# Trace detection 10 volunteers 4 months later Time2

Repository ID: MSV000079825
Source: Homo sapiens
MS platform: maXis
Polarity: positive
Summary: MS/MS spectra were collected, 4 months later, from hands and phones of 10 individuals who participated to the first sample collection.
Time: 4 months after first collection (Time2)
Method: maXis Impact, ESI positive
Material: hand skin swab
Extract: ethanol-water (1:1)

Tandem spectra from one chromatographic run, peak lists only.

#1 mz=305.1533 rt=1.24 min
++++ (50-100%):
102.0960 / 107.0720 / 109.1080 / 173.9785 / 199.0603 / 215.0224 / 221.1621 / 263.1654 / 289.0490 / 289.1114

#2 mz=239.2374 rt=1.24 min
++++ (50-100%):
133.0913 / 137.0325 / 151.1546 / 175.0854 / 198.9592 / 208.1328 / 211.1354 / 214.9991
+++ (20-50%):
85.0615 / 95.0895

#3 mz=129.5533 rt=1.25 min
++++ (50-100%):
79.0164 / 84.9612 / 107.1461 / 111.0406 / 112.9625 / 118.0461
+++ (20-50%):
88.9542 / 89.9632 / 108.0338

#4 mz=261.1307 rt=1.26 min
++++ (50-100%):
261.1305
++ (5-20%):
139.0785 / 151.0127 / 151.0689 / 157.0392 / 191.0609 / 192.0388 / 223.0366 / 225.1369 / 230.1063

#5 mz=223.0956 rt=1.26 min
++++ (50-100%):
208.0294 / 223.0952
+++ (20-50%):
109.9891 / 120.0831 / 159.9808 / 177.9517 / 200.9601 / 203.0618 / 210.0119 / 221.0407

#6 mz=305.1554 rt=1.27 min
++++ (50-100%):
305.1575
+++ (20-50%):
86.1036 / 125.0385 / 137.0604 / 143.1060 / 159.0859 / 238.0379 / 245.0706 / 257.0764 / 303.3066

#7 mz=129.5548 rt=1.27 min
++++ (50-100%):
84.0421 / 97.9914 / 111.0814 / 113.0686 / 118.0053
+++ (20-50%):
124.0456

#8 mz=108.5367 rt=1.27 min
++++ (50-100%):
88.0368 / 90.9570 / 99.9456
+++ (20-50%):
99.1116 / 105.0102

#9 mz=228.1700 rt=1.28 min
++++ (50-100%):
114.0906 / 126.0643 / 141.0907 / 145.9640 / 163.9599 / 184.0914 / 184.1212 / 186.9762 / 217.0847 / 225.1131

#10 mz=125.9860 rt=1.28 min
++++ (50-100%):
84.9600 / 104.0477
+++ (20-50%):
83.0489 / 97.0637 / 100.9969 / 102.9705 / 108.9895 / 115.0257 / 117.0366 / 121.1325

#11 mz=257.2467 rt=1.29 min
++++ (50-100%):
85.1018 / 105.0306 / 167.0708 / 187.0302 / 199.0630 / 205.9934 / 217.0378 / 217.0612 / 241.0504
+++ (20-50%):
247.0384

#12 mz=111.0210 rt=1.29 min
++++ (50-100%):
91.0253 / 98.0091 / 100.0092 / 102.0336 / 106.0181
+++ (20-50%):
81.9354 / 83.0199 / 97.0264 / 97.9953 / 99.0125

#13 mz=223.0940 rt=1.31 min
++++ (50-100%):
223.0948
+++ (20-50%):
89.9802 / 110.0685 / 141.9639 / 149.0260 / 160.9919 / 177.1005 / 180.9858 / 188.0414 / 205.2401

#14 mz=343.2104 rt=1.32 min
++++ (50-100%):
119.0345 / 125.0629 / 163.0759 / 181.0420 / 181.0929 / 184.1050 / 201.8583 / 237.1299 / 322.0657 / 327.2031

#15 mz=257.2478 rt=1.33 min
++++ (50-100%):
257.2506
+++ (20-50%):
89.0631 / 161.9656 / 181.0581 / 181.1358 / 187.1664 / 195.0679 / 205.9278 / 223.1585 / 239.1509

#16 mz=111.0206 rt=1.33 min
++++ (50-100%):
88.0247 / 89.0087 / 99.0126 / 100.0112 / 109.0228
+++ (20-50%):
79.0182 / 87.0035 / 88.0051 / 98.0111 / 100.0332

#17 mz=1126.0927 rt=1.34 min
++++ (50-100%):
188.0703 / 205.0972 / 922.0137
+++ (20-50%):
189.0759 / 200.2386 / 206.0977 / 452.6555 / 785.9962 / 923.0065 / 943.9672

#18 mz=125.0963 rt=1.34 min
++++ (50-100%):
84.9600
+++ (20-50%):
97.0618 / 102.8959 / 115.0300 / 125.0970

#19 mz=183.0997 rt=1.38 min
++++ (50-100%):
183.0997
++ (5-20%):
97.9711 / 98.9632 / 105.0674 / 126.0890 / 137.0931 / 143.9617 / 151.8406 / 159.9690 / 165.0923

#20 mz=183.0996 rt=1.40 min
++++ (50-100%):
183.1007
++ (5-20%):
125.0608 / 141.0005 / 141.9580 / 159.9694 / 165.0582 / 165.0868 / 177.9783
+ (0-5%):
137.0963 / 144.0000

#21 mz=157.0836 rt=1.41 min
++++ (50-100%):
157.0830
++ (5-20%):
97.0657 / 106.9922 / 110.0685 / 112.0021 / 113.9653 / 114.0949 / 115.9626 / 124.9740 / 145.0346

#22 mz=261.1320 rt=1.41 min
++++ (50-100%):
261.1322
++ (5-20%):
82.0364 / 102.0558 / 132.1010 / 136.9230 / 147.0415 / 188.0552 / 202.0960 / 219.0569 / 221.1237

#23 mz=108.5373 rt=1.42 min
++++ (50-100%):
86.0206 / 98.8879
+++ (20-50%):
106.0776

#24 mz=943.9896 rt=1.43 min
++++ (50-100%):
943.9891
++ (5-20%):
156.0805 / 272.1124 / 309.0177 / 504.9467 / 545.9473 / 582.9751 / 655.5951 / 683.9166 / 901.9986

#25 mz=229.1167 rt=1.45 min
++++ (50-100%):
116.0655 / 163.9396 / 183.1089 / 186.9772 / 229.1183
+++ (20-50%):
84.0459 / 118.0885 / 138.0946 / 184.0916 / 186.9583

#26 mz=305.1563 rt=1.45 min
++++ (50-100%):
305.1554
+++ (20-50%):
189.0417 / 193.0441 / 199.0800 / 218.0565 / 248.9567 / 260.1939 / 263.0783 / 284.1770 / 287.1169

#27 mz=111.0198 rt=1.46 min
++++ (50-100%):
79.0199 / 87.0045 / 88.0070 / 88.0219 / 91.0254 / 96.0136 / 100.0261
+++ (20-50%):
100.0093

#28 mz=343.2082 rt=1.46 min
++++ (50-100%):
183.1012 / 306.9082
+++ (20-50%):
126.9710 / 145.0466 / 163.0763 / 184.1014 / 191.0005 / 210.1274 / 260.0334 / 341.2003

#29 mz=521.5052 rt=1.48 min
++++ (50-100%):
498.4972 / 507.4958
+++ (20-50%):
156.9470 / 238.9324 / 238.9632 / 246.0729 / 345.1525 / 389.4736 / 463.0718 / 480.4921

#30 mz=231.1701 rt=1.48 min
++++ (50-100%):
139.0528 / 141.0973 / 155.1087 / 165.9692 / 180.1060 / 183.0884 / 185.8482 / 193.1298 / 196.1284 / 213.2256

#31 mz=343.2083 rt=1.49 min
++++ (50-100%):
163.0754 / 183.0995
+++ (20-50%):
184.1059 / 192.0719 / 235.0658 / 280.0886 / 283.0508 / 297.0312 / 310.7484 / 332.2384

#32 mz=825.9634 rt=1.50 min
++++ (50-100%):
825.9567
+++ (20-50%):
581.9268 / 693.9357
++ (5-20%):
173.0452 / 243.9669 / 356.8864 / 397.8567 / 437.0617 / 675.9713 / 748.9917

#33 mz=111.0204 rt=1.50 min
++++ (50-100%):
79.0191 / 88.0256 / 97.0265 / 98.9948 / 100.0332 / 102.0316
++ (5-20%):
98.8780

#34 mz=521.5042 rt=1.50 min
++++ (50-100%):
498.4884
+++ (20-50%):
188.0633 / 255.2353 / 321.1200 / 333.1641 / 339.9184 / 399.1241 / 500.4710 / 507.4988 / 507.9878

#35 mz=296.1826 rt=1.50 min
++++ (50-100%):
183.0982
+++ (20-50%):
184.1045 / 206.0706 / 216.1007 / 231.9486 / 257.2486
++ (5-20%):
136.0603 / 145.0681 / 166.0897 / 174.0967

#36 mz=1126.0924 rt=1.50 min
++++ (50-100%):
188.0705 / 205.0963 / 922.0118
+++ (20-50%):
189.0745 / 206.0965 / 208.0610
++ (5-20%):
184.0969 / 203.0732 / 352.9945 / 602.9362

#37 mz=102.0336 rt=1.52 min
++++ (50-100%):
79.0180 / 88.0231 / 97.0296
++ (5-20%):
80.0031 / 80.0149 / 84.9587 / 89.0031 / 91.0282 / 92.9053 / 100.0327

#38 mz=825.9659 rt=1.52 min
++++ (50-100%):
825.9692
+++ (20-50%):
693.9387
++ (5-20%):
191.9589 / 245.8994 / 332.6738 / 357.9588 / 480.5096 / 497.0175 / 673.2059 / 695.9469

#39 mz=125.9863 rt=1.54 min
++++ (50-100%):
84.9586
+++ (20-50%):
99.0403 / 106.0222 / 109.0675 / 115.0471 / 124.0324 / 124.0545 / 125.9875
++ (5-20%):
107.0802 / 115.0262

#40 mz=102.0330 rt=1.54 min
++++ (50-100%):
79.0194 / 97.0291
+++ (20-50%):
88.0229 / 91.0259
++ (5-20%):
79.0960 / 84.9590 / 84.9741 / 84.9972 / 91.9200 / 100.0335

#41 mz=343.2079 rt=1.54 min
++++ (50-100%):
183.0993
+++ (20-50%):
184.1044
++ (5-20%):
105.0306 / 106.0386 / 147.0669 / 157.0167 / 163.0746 / 181.0474 / 239.0585 / 327.2078

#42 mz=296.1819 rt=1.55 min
++++ (50-100%):
183.0980
+++ (20-50%):
105.0347 / 160.9868 / 174.0835 / 184.0990 / 191.0609 / 199.0659 / 227.0942 / 245.0312 / 275.1642

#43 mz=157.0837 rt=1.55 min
++++ (50-100%):
157.0833
+++ (20-50%):
98.9710 / 106.9896 / 118.0486 / 133.0316 / 133.9767 / 139.1138 / 152.9953
++ (5-20%):
138.1647 / 148.0267

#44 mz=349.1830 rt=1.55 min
++++ (50-100%):
349.1806
+++ (20-50%):
172.9666 / 185.0869 / 196.9738 / 235.0543 / 271.8792 / 275.0981 / 319.0476 / 329.0464 / 331.0640

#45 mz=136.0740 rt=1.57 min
++++ (50-100%):
136.0734
+++ (20-50%):
117.9556 / 124.0523 / 130.9971
++ (5-20%):
91.0538

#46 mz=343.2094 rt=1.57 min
++++ (50-100%):
183.0995
+++ (20-50%):
163.0751 / 327.1958
++ (5-20%):
150.1311 / 181.0966 / 209.0468 / 221.0171 / 303.1472 / 323.0844 / 335.0301

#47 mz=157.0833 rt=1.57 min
++++ (50-100%):
157.0830
+++ (20-50%):
91.0576 / 97.0642 / 100.9949 / 115.9631 / 125.0629 / 137.0208 / 139.9625 / 140.0119 / 145.0298

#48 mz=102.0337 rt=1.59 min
++++ (50-100%):
79.0170 / 88.0237
+++ (20-50%):
97.0299
++ (5-20%):
75.0083 / 84.9734 / 88.0032 / 91.9810 / 92.0784 / 100.0348
+ (0-5%):
89.0218

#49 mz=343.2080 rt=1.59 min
++++ (50-100%):
183.0985
+++ (20-50%):
133.0820 / 163.0737 / 181.0500 / 185.0838 / 199.0658 / 223.0722 / 223.1019
++ (5-20%):
184.1063 / 327.2112

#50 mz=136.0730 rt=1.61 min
++++ (50-100%):
136.0745
++ (5-20%):
100.9749

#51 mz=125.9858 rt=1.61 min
++++ (50-100%):
84.9599
+++ (20-50%):
75.0135 / 83.0471 / 114.0247
++ (5-20%):
107.0822 / 124.0434 / 125.9850

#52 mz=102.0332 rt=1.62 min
++++ (50-100%):
79.0182 / 88.0240
+++ (20-50%):
97.0289
++ (5-20%):
84.9569 / 88.0051 / 92.0192 / 96.9872
+ (0-5%):
88.0816

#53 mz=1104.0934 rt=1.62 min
++++ (50-100%):
183.0988
++ (5-20%):
165.0882 / 181.0843 / 184.1006 / 185.1061 / 397.8684 / 531.3650 / 601.0023 / 663.0712 / 943.9739

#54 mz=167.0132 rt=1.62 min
++++ (50-100%):
84.9603 / 120.0824 / 125.9867 / 143.9996
+++ (20-50%):
102.9847 / 109.0976 / 125.8900 / 144.9962 / 150.0140 / 157.0416

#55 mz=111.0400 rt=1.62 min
++++ (50-100%):
79.0181 / 80.0120 / 88.0237 / 99.0066 / 102.0356 / 109.0145
+++ (20-50%):
100.0092
++ (5-20%):
100.9369 / 102.9625

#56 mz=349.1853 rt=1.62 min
++++ (50-100%):
349.1859
+++ (20-50%):
185.0811 / 191.0664 / 229.1261 / 248.8560 / 251.0933 / 267.0397 / 279.0835 / 289.1537 / 309.0210

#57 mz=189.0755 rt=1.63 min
++++ (50-100%):
146.0609 / 189.0743
+++ (20-50%):
118.0645 / 144.0822 / 147.0607 / 170.0551
++ (5-20%):
121.9707 / 137.0534 / 158.0684 / 166.9805

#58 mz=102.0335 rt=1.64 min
++++ (50-100%):
79.0170 / 88.0237 / 97.0288
+++ (20-50%):
79.0677 / 91.0269 / 96.9872 / 100.0315
++ (5-20%):
78.9969 / 84.9604

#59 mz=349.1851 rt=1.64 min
++++ (50-100%):
349.1811
+++ (20-50%):
157.0866 / 185.0784 / 187.0520 / 248.9534 / 249.1795 / 289.1606 / 301.9978 / 307.0754 / 330.1737

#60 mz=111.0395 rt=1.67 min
++++ (50-100%):
79.0189 / 87.0080 / 97.0284 / 98.9611 / 99.0106 / 100.0132 / 100.9789 / 109.0165
+++ (20-50%):
88.0234 / 98.0072
